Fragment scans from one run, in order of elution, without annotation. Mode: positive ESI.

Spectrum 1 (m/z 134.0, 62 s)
98.0 / 48, 107.0 / 62, 116.0 / 92, 116.9 / 53, 120.5 / 52,
125.0 / 47, 134.0 / 100

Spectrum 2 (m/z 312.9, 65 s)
225.9 / 17, 258.9 / 19, 265.4 / 16, 276.9 / 100, 278.9 / 26,
280.9 / 17, 294.9 / 96, 295.9 / 16, 310.6 / 16, 312.9 / 29

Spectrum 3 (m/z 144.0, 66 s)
98.0 / 87, 102.0 / 52, 104.0 / 47, 107.0 / 73, 114.7 / 33,
116.0 / 49, 122.0 / 24, 125.0 / 100, 134.0 / 59, 138.2 / 60

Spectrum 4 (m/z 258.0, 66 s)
134.0 / 21, 158.9 / 22, 206.9 / 23, 234.9 / 100, 235.9 / 43,
237.9 / 29, 238.0 / 22, 241.9 / 21, 253.0 / 23, 258.3 / 24

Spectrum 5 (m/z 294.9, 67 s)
143.2 / 60, 194.9 / 60, 214.9 / 76, 217.9 / 60, 223.6 / 62,
224.9 / 100, 254.0 / 59, 292.9 / 76, 294.9 / 78, 295.0 / 61

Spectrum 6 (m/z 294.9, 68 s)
101.7 / 51, 136.1 / 51, 208.9 / 51, 214.9 / 97, 258.0 / 100,
260.9 / 58, 262.9 / 73, 269.0 / 54, 276.0 / 54, 276.1 / 73

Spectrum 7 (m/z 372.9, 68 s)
303.4 / 30, 318.9 / 44, 326.9 / 31, 336.9 / 56, 342.4 / 29,
352.8 / 30, 354.9 / 100, 361.2 / 35, 372.8 / 30, 372.9 / 71

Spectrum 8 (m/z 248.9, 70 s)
155.9 / 48, 193.9 / 41, 194.5 / 60, 194.9 / 40, 198.0 / 42,
200.9 / 100, 210.9 / 36, 228.4 / 46, 234.9 / 36, 238.1 / 53

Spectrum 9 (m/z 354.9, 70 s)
212.9 / 83, 258.9 / 92, 264.8 / 100, 264.9 / 69, 276.9 / 62,
276.9 / 56, 319.2 / 55, 326.9 / 58, 336.4 / 62, 350.9 / 58

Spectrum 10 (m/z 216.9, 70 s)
157.0 / 58, 172.0 / 49, 178.1 / 49, 192.9 / 59, 195.0 / 57,
198.0 / 100, 201.5 / 52, 203.5 / 79, 205.0 / 53, 217.1 / 64

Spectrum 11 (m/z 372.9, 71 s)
300.4 / 19, 318.9 / 20, 320.9 / 18, 336.9 / 52, 337.0 / 17,
338.9 / 22, 354.9 / 100, 355.9 / 17, 356.9 / 21, 372.9 / 30

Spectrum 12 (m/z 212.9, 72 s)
98.0 / 90, 115.0 / 50, 116.0 / 84, 134.0 / 85, 153.0 / 60,
158.9 / 87, 164.0 / 100, 173.0 / 61, 194.9 / 61, 212.9 / 57

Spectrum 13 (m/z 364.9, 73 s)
292.3 / 43, 300.9 / 48, 314.9 / 36, 318.9 / 43, 329.9 / 37,
333.9 / 37, 337.2 / 38, 339.9 / 44, 346.0 / 40, 364.9 / 100

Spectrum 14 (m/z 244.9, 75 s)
138.4 / 34, 145.9 / 30, 194.9 / 30, 199.9 / 42, 205.0 / 31,
212.9 / 33, 221.9 / 47, 230.9 / 100, 231.9 / 30, 240.9 / 50

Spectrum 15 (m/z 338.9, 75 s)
254.9 / 60, 272.9 / 92, 275.9 / 67, 286.9 / 71, 290.9 / 100,
293.9 / 64, 297.9 / 68, 302.9 / 62, 308.9 / 69, 313.2 / 74

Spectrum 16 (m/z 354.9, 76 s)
239.9 / 52, 269.9 / 54, 275.9 / 47, 276.9 / 78, 290.9 / 49,
295.9 / 48, 301.9 / 49, 305.9 / 100, 308.9 / 91, 310.9 / 50

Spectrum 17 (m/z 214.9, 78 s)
109.5 / 40, 117.0 / 41, 134.5 / 36, 135.0 / 35, 136.9 / 39,
164.9 / 39, 182.9 / 100, 186.9 / 34, 191.9 / 54, 198.0 / 50

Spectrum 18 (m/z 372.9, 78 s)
199.0 / 29, 247.9 / 29, 336.9 / 69, 337.9 / 25, 352.9 / 26,
354.9 / 100, 356.0 / 26, 356.9 / 27, 362.9 / 28, 372.9 / 66

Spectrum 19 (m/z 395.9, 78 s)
264.4 / 55, 299.9 / 81, 328.9 / 64, 336.9 / 56, 354.9 / 56,
359.9 / 61, 368.9 / 52, 372.9 / 100, 374.6 / 52, 379.9 / 55

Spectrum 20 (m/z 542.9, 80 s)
292.5 / 57, 410.8 / 100, 418.5 / 56, 446.9 / 77, 464.9 / 79,
465.9 / 65, 466.9 / 63, 493.0 / 60, 498.5 / 93, 500.8 / 57

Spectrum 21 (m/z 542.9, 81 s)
386.9 / 69, 410.8 / 74, 446.9 / 98, 464.9 / 100, 465.9 / 74,
466.8 / 57, 474.5 / 63, 482.5 / 66, 498.5 / 79, 510.1 / 63

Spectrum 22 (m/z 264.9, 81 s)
162.9 / 48, 198.9 / 30, 203.9 / 28, 228.9 / 43, 234.9 / 53,
235.7 / 25, 244.9 / 100, 253.0 / 40, 262.9 / 27, 265.0 / 26

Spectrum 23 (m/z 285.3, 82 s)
221.9 / 33, 244.9 / 69, 245.9 / 40, 251.9 / 35, 260.9 / 100,
261.4 / 77, 262.4 / 56, 269.9 / 49, 271.4 / 34, 285.3 / 41

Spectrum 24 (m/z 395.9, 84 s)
96.7 / 47, 296.4 / 46, 297.9 / 46, 310.9 / 46, 336.9 / 100,
354.9 / 66, 359.9 / 50, 367.9 / 75, 377.9 / 78, 379.9 / 74

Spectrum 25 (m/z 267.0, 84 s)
221.9 / 63, 223.9 / 61, 224.9 / 63, 228.9 / 60, 229.4 / 59,
231.9 / 63, 234.9 / 61, 244.9 / 100, 249.0 / 71, 252.9 / 59

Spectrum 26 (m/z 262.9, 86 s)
136.1 / 36, 161.3 / 41, 180.9 / 33, 198.9 / 42, 227.9 / 37,
230.9 / 37, 235.0 / 41, 237.0 / 43, 244.9 / 100, 245.0 / 34

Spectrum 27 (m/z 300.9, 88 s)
212.9 / 55, 230.9 / 100, 251.9 / 44, 252.9 / 43, 261.9 / 38,
269.4 / 41, 270.4 / 43, 273.4 / 41, 275.9 / 39, 300.9 / 52

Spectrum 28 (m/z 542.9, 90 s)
368.9 / 100, 370.9 / 83, 407.9 / 44, 428.9 / 88, 430.8 / 45,
434.8 / 44, 446.9 / 66, 447.9 / 53, 464.9 / 44, 498.5 / 94

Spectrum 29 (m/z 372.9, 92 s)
179.1 / 25, 264.9 / 25, 296.9 / 29, 302.9 / 26, 318.9 / 27,
321.6 / 26, 329.9 / 28, 336.9 / 68, 354.9 / 100, 356.9 / 49

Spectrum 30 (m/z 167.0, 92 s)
125.1 / 29, 126.0 / 100, 126.0 / 26, 134.0 / 38, 135.6 / 29,
136.5 / 39, 144.0 / 25, 145.5 / 26, 150.3 / 33, 153.0 / 30

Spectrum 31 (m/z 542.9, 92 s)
374.8 / 76, 390.8 / 52, 410.8 / 100, 422.8 / 50, 428.8 / 93,
430.8 / 52, 446.9 / 60, 448.9 / 65, 464.9 / 70, 498.5 / 57

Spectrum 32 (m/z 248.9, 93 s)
117.4 / 45, 143.0 / 52, 173.0 / 45, 177.9 / 48, 194.4 / 48,
194.9 / 79, 200.9 / 100, 202.9 / 50, 216.4 / 52, 241.9 / 46

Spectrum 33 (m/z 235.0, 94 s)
183.9 / 8, 198.9 / 26, 200.9 / 11, 200.9 / 9, 216.9 / 42,
224.2 / 8, 226.9 / 8, 231.9 / 12, 232.9 / 15, 235.0 / 100

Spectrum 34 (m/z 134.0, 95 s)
96.0 / 35, 98.0 / 36, 107.0 / 35, 114.0 / 33, 116.0 / 46,
116.9 / 27, 117.0 / 41, 120.9 / 36, 132.0 / 29, 134.0 / 100

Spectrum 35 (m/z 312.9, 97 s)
248.9 / 21, 260.9 / 19, 272.9 / 34, 276.9 / 78, 288.9 / 18,
290.9 / 28, 293.4 / 19, 294.9 / 100, 299.9 / 24, 312.9 / 50

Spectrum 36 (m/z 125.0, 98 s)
96.2 / 8, 108.5 / 20, 109.1 / 24, 116.0 / 68, 125.0 / 100

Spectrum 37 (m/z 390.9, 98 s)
299.9 / 68, 300.4 / 60, 300.9 / 57, 311.4 / 56, 319.9 / 71,
328.4 / 56, 330.9 / 100, 332.9 / 57, 345.2 / 60, 379.4 / 69

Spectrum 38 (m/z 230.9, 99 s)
157.1 / 72, 191.9 / 80, 194.9 / 100, 200.9 / 66, 205.9 / 98,
207.7 / 78, 208.9 / 69, 209.9 / 68, 212.9 / 96, 221.8 / 82

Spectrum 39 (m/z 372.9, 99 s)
270.9 / 19, 272.4 / 18, 302.4 / 20, 318.9 / 20, 319.9 / 25,
336.9 / 58, 354.9 / 100, 355.9 / 38, 360.9 / 23, 372.9 / 56

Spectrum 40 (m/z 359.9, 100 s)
242.9 / 61, 252.4 / 55, 290.9 / 100, 297.3 / 51, 299.9 / 60,
305.9 / 58, 313.4 / 55, 327.9 / 53, 329.9 / 52, 331.6 / 62

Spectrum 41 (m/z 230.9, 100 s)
144.0 / 59, 156.4 / 60, 168.6 / 59, 191.9 / 61, 196.9 / 57,
202.4 / 64, 204.0 / 66, 212.9 / 83, 214.9 / 70, 230.9 / 100

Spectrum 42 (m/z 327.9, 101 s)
206.9 / 51, 214.9 / 47, 234.9 / 50, 245.9 / 57, 260.9 / 100,
296.4 / 50, 300.9 / 53, 301.9 / 52, 307.9 / 51, 313.9 / 47

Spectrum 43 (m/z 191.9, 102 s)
111.1 / 53, 133.9 / 55, 134.9 / 100, 149.6 / 53, 160.1 / 82,
164.5 / 46, 176.0 / 85, 177.0 / 50, 185.5 / 47, 191.9 / 79

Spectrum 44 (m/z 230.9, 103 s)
158.9 / 100, 178.5 / 38, 182.9 / 75, 185.4 / 38, 191.0 / 59,
195.9 / 38, 200.9 / 38, 207.1 / 38, 212.9 / 63, 230.9 / 46

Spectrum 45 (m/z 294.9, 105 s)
175.3 / 52, 212.9 / 96, 214.9 / 100, 221.9 / 54, 239.3 / 53,
250.9 / 70, 264.9 / 55, 267.8 / 63, 272.4 / 54, 280.4 / 55

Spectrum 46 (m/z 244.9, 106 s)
173.4 / 54, 185.9 / 56, 186.9 / 50, 190.9 / 48, 211.5 / 49,
214.7 / 59, 221.9 / 95, 224.6 / 54, 230.9 / 100, 231.9 / 55

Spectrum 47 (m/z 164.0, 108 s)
98.0 / 34, 107.0 / 42, 125.0 / 33, 125.5 / 31, 126.0 / 53,
134.0 / 100, 134.5 / 31, 143.0 / 54, 144.0 / 32, 155.0 / 43

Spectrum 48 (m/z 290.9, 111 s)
156.9 / 61, 212.9 / 57, 214.6 / 59, 216.0 / 61, 248.9 / 58,
251.9 / 100, 257.9 / 68, 264.9 / 60, 276.0 / 88, 277.9 / 67

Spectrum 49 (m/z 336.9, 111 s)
262.4 / 74, 270.4 / 62, 270.9 / 64, 276.9 / 83, 290.9 / 95,
294.9 / 100, 295.9 / 89, 299.9 / 66, 308.9 / 60, 337.1 / 98

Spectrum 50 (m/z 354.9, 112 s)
212.9 / 93, 260.9 / 71, 276.9 / 86, 297.0 / 62, 322.1 / 57,
322.2 / 63, 325.9 / 58, 326.4 / 60, 332.4 / 68, 352.9 / 100

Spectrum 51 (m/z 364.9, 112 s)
170.9 / 60, 203.0 / 85, 225.9 / 57, 309.1 / 62, 323.9 / 58,
328.0 / 71, 329.9 / 58, 341.6 / 65, 346.9 / 100, 351.9 / 61

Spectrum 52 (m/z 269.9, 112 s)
180.9 / 82, 213.4 / 58, 217.9 / 60, 220.9 / 77, 234.9 / 69,
239.9 / 68, 249.4 / 58, 258.9 / 67, 260.9 / 100, 269.9 / 66

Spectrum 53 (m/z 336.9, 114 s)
247.4 / 57, 255.4 / 65, 258.9 / 61, 270.9 / 59, 294.9 / 78,
296.9 / 57, 297.9 / 64, 299.9 / 100, 303.3 / 58, 326.8 / 59

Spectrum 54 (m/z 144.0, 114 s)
98.0 / 18, 99.0 / 26, 100.1 / 21, 102.0 / 35, 107.0 / 40,
108.0 / 26, 108.1 / 23, 108.1 / 21, 125.0 / 97, 134.0 / 100

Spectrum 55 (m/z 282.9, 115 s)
185.9 / 38, 195.0 / 38, 222.4 / 37, 229.5 / 39, 236.9 / 38,
241.9 / 39, 251.9 / 46, 254.4 / 37, 260.9 / 41, 269.9 / 100

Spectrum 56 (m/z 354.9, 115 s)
248.9 / 81, 250.9 / 56, 287.4 / 55, 288.9 / 56, 299.9 / 100,
317.5 / 58, 334.9 / 63, 337.9 / 57, 338.9 / 57, 354.6 / 61

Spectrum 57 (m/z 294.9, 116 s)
214.9 / 51, 232.9 / 56, 250.9 / 80, 256.3 / 46, 258.9 / 46,
261.9 / 47, 268.4 / 46, 269.9 / 100, 276.9 / 45, 294.9 / 70

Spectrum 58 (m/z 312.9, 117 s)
258.9 / 22, 269.9 / 19, 272.9 / 15, 276.9 / 67, 286.9 / 18,
290.9 / 24, 294.9 / 100, 295.9 / 44, 307.4 / 15, 312.9 / 53

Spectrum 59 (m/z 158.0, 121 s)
100.0 / 22, 107.0 / 31, 116.0 / 23, 125.0 / 33, 125.0 / 22,
129.6 / 22, 134.0 / 100, 143.0 / 60, 152.0 / 21, 154.5 / 39

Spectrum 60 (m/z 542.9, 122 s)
368.9 / 46, 392.8 / 100, 410.9 / 90, 423.9 / 47, 428.9 / 51,
447.9 / 56, 464.9 / 45, 471.8 / 43, 488.8 / 43, 507.5 / 73

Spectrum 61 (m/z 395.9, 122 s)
192.9 / 54, 231.1 / 46, 300.9 / 49, 311.9 / 48, 311.9 / 49,
334.4 / 52, 335.4 / 51, 338.9 / 58, 339.9 / 48, 354.9 / 100

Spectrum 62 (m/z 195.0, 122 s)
139.0 / 39, 146.9 / 24, 157.0 / 28, 160.1 / 24, 171.1 / 24,
172.1 / 21, 174.5 / 23, 175.0 / 100, 180.6 / 34, 195.0 / 26

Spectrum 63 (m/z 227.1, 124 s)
110.6 / 24, 139.0 / 31, 157.0 / 54, 182.9 / 34, 185.0 / 100,
185.5 / 25, 190.9 / 22, 200.9 / 38, 204.5 / 25, 227.1 / 57

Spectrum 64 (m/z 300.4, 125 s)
226.9 / 76, 230.9 / 91, 240.9 / 81, 258.9 / 78, 259.9 / 70,
275.7 / 80, 276.9 / 100, 283.0 / 72, 289.4 / 74, 291.4 / 77

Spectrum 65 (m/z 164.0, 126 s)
98.0 / 49, 122.0 / 42, 130.0 / 41, 134.0 / 100, 134.5 / 76,
136.9 / 42, 143.0 / 68, 143.5 / 46, 145.0 / 45, 155.5 / 43

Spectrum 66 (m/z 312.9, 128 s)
258.9 / 40, 276.9 / 77, 277.9 / 18, 290.9 / 24, 294.9 / 100,
296.9 / 26, 300.9 / 19, 304.6 / 20, 310.9 / 23, 312.9 / 38

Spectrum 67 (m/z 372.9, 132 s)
273.2 / 17, 273.9 / 17, 295.9 / 19, 318.9 / 34, 319.9 / 19,
336.9 / 24, 338.9 / 16, 348.2 / 17, 354.9 / 100, 355.9 / 23

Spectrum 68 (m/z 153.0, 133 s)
110.2 / 37, 110.5 / 33, 116.9 / 36, 126.5 / 35, 130.0 / 28,
134.9 / 100, 135.5 / 10, 135.9 / 30, 139.8 / 24, 153.0 / 85

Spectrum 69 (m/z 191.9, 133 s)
124.0 / 61, 136.9 / 65, 153.0 / 100, 162.6 / 93, 163.5 / 59,
167.0 / 79, 179.0 / 82, 185.0 / 68, 190.0 / 59, 191.9 / 55

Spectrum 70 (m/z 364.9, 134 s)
266.9 / 57, 280.9 / 64, 290.9 / 60, 300.9 / 100, 302.4 / 58,
305.9 / 69, 317.2 / 59, 329.9 / 68, 334.0 / 63, 337.4 / 66

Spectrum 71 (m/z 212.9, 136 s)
107.5 / 51, 126.0 / 71, 134.0 / 100, 139.0 / 46, 143.0 / 46,
146.9 / 52, 175.8 / 54, 185.0 / 49, 194.9 / 68, 203.0 / 47

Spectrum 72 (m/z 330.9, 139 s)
158.9 / 58, 265.9 / 63, 269.4 / 59, 277.6 / 67, 288.9 / 60,
294.9 / 58, 308.4 / 63, 311.5 / 60, 311.9 / 62, 329.1 / 100

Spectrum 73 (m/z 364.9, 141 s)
267.0 / 80, 288.4 / 50, 294.9 / 50, 300.9 / 56, 301.9 / 59,
305.9 / 53, 306.9 / 51, 319.4 / 50, 320.9 / 100, 334.9 / 55

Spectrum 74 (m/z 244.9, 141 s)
200.6 / 27, 202.2 / 30, 204.4 / 28, 211.9 / 29, 221.9 / 100,
229.0 / 29, 230.9 / 46, 235.0 / 37, 239.9 / 52, 240.9 / 32

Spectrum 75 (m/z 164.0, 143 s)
98.0 / 60, 116.0 / 39, 125.0 / 58, 130.0 / 37, 134.0 / 100,
140.5 / 35, 142.5 / 35, 143.0 / 51, 143.5 / 32, 156.5 / 39

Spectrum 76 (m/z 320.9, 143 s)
231.9 / 61, 253.9 / 64, 269.9 / 56, 271.9 / 70, 272.9 / 57,
276.9 / 73, 290.9 / 100, 298.9 / 80, 299.9 / 89, 321.2 / 86

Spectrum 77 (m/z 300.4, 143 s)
99.6 / 36, 212.9 / 65, 224.9 / 36, 230.9 / 100, 254.9 / 31,
262.9 / 31, 269.9 / 39, 285.6 / 36, 286.4 / 34, 290.8 / 32

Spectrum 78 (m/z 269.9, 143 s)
199.0 / 100, 223.4 / 62, 232.6 / 66, 235.0 / 75, 240.9 / 56,
243.4 / 60, 245.4 / 64, 248.9 / 71, 249.1 / 62, 250.9 / 58

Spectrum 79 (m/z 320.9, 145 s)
223.9 / 42, 230.4 / 37, 260.9 / 38, 261.9 / 49, 275.9 / 38,
276.2 / 44, 279.9 / 38, 290.9 / 100, 294.9 / 58, 316.9 / 48

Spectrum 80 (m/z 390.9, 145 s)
215.0 / 36, 286.4 / 41, 316.4 / 36, 319.4 / 35, 331.9 / 37,
341.9 / 39, 354.9 / 100, 364.9 / 47, 368.9 / 56, 371.4 / 39

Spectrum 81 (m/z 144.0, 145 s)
101.9 / 52, 104.0 / 50, 107.0 / 48, 116.0 / 46, 116.5 / 48,
125.0 / 55, 126.0 / 81, 126.0 / 42, 134.0 / 100, 135.0 / 44

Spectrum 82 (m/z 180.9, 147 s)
119.0 / 44, 121.0 / 45, 126.0 / 50, 134.9 / 65, 139.0 / 69,
142.9 / 49, 153.0 / 100, 162.9 / 80, 165.0 / 47, 171.0 / 43

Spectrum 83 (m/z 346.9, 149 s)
194.9 / 52, 228.9 / 55, 246.9 / 56, 264.9 / 70, 290.9 / 100,
300.9 / 55, 305.9 / 60, 313.9 / 56, 316.9 / 54, 325.4 / 55

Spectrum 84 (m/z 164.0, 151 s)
98.0 / 51, 107.0 / 100, 126.0 / 83, 130.9 / 61, 134.0 / 94,
134.9 / 87, 143.0 / 57, 144.0 / 84, 153.0 / 71, 164.0 / 65

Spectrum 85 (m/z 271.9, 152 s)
133.9 / 59, 178.4 / 52, 208.9 / 57, 222.5 / 56, 232.9 / 57,
233.9 / 100, 239.9 / 57, 260.4 / 55, 260.9 / 53, 262.2 / 55

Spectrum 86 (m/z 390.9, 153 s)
249.6 / 58, 262.9 / 50, 270.9 / 55, 291.5 / 66, 313.0 / 54,
323.1 / 56, 329.9 / 84, 350.9 / 74, 354.9 / 51, 372.9 / 100

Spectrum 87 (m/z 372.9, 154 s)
199.0 / 37, 318.9 / 59, 319.9 / 34, 321.9 / 36, 336.9 / 50,
348.4 / 40, 354.9 / 100, 355.9 / 57, 356.9 / 53, 372.9 / 94

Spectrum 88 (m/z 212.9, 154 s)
97.0 / 28, 125.0 / 47, 126.0 / 49, 134.0 / 100, 173.5 / 25,
192.3 / 25, 201.5 / 48, 203.5 / 25, 212.9 / 31, 213.0 / 54

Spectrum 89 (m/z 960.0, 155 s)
731.7 / 43, 775.3 / 34, 784.9 / 31, 817.7 / 36, 869.1 / 36,
873.3 / 31, 875.6 / 36, 890.1 / 39, 923.1 / 32, 960.0 / 100

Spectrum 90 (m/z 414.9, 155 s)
255.9 / 72, 282.2 / 100, 289.6 / 78, 298.9 / 86, 300.2 / 76,
319.6 / 71, 320.9 / 81, 360.2 / 71, 397.4 / 78, 413.3 / 83

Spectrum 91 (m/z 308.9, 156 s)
188.4 / 62, 215.0 / 58, 217.4 / 60, 230.9 / 58, 239.9 / 65,
245.9 / 67, 260.9 / 100, 268.9 / 67, 277.1 / 55, 309.1 / 61

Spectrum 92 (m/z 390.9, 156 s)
298.9 / 72, 304.1 / 78, 311.9 / 69, 313.1 / 90, 315.1 / 69,
320.2 / 73, 320.9 / 70, 335.4 / 84, 366.9 / 100, 377.9 / 70

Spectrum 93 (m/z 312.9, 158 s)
258.9 / 32, 262.9 / 22, 269.9 / 26, 276.9 / 36, 277.9 / 24,
278.9 / 35, 294.9 / 100, 295.0 / 22, 302.1 / 22, 312.9 / 34

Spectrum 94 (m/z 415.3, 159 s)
173.1 / 41, 220.6 / 37, 231.0 / 37, 244.5 / 39, 262.6 / 37,
282.2 / 100, 300.2 / 37, 356.2 / 52, 356.9 / 43, 415.3 / 42

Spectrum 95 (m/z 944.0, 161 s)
212.1 / 26, 477.2 / 27, 759.7 / 25, 790.5 / 25, 795.7 / 24,
833.1 / 26, 860.6 / 22, 866.6 / 21, 902.3 / 22, 944.0 / 100

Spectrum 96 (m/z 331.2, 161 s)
204.8 / 46, 228.9 / 42, 249.7 / 38, 250.7 / 39, 261.9 / 39,
290.9 / 73, 308.0 / 41, 313.2 / 51, 325.5 / 44, 331.2 / 100

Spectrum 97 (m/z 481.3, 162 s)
267.6 / 12, 273.1 / 14, 375.6 / 13, 396.1 / 12, 410.8 / 13,
412.4 / 13, 422.0 / 13, 427.9 / 15, 478.7 / 13, 481.3 / 100

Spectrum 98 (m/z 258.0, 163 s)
120.1 / 38, 145.6 / 42, 158.9 / 100, 191.9 / 38, 195.5 / 40,
198.9 / 90, 216.9 / 44, 230.5 / 39, 232.9 / 47, 235.0 / 91

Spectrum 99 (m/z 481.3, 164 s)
120.1 / 57, 184.1 / 70, 248.0 / 55, 274.1 / 58, 312.6 / 53,
316.2 / 68, 326.1 / 63, 364.3 / 55, 368.8 / 51, 481.3 / 100

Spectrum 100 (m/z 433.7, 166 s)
266.6 / 97, 316.1 / 53, 330.1 / 56, 342.1 / 63, 350.9 / 100,
351.1 / 55, 351.6 / 76, 369.6 / 66, 396.9 / 55, 405.8 / 58

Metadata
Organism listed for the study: Montastraea annularis
Mass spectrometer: maXis
Study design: Microbial isolates associated with the coral Montastraea annularis were profiled by mass spectrometry for molecular networking. The runs include isolate extracts, a media blank and a solvent blank.
Run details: method: maXis
Study: M annularis microbial community isolates
MassIVE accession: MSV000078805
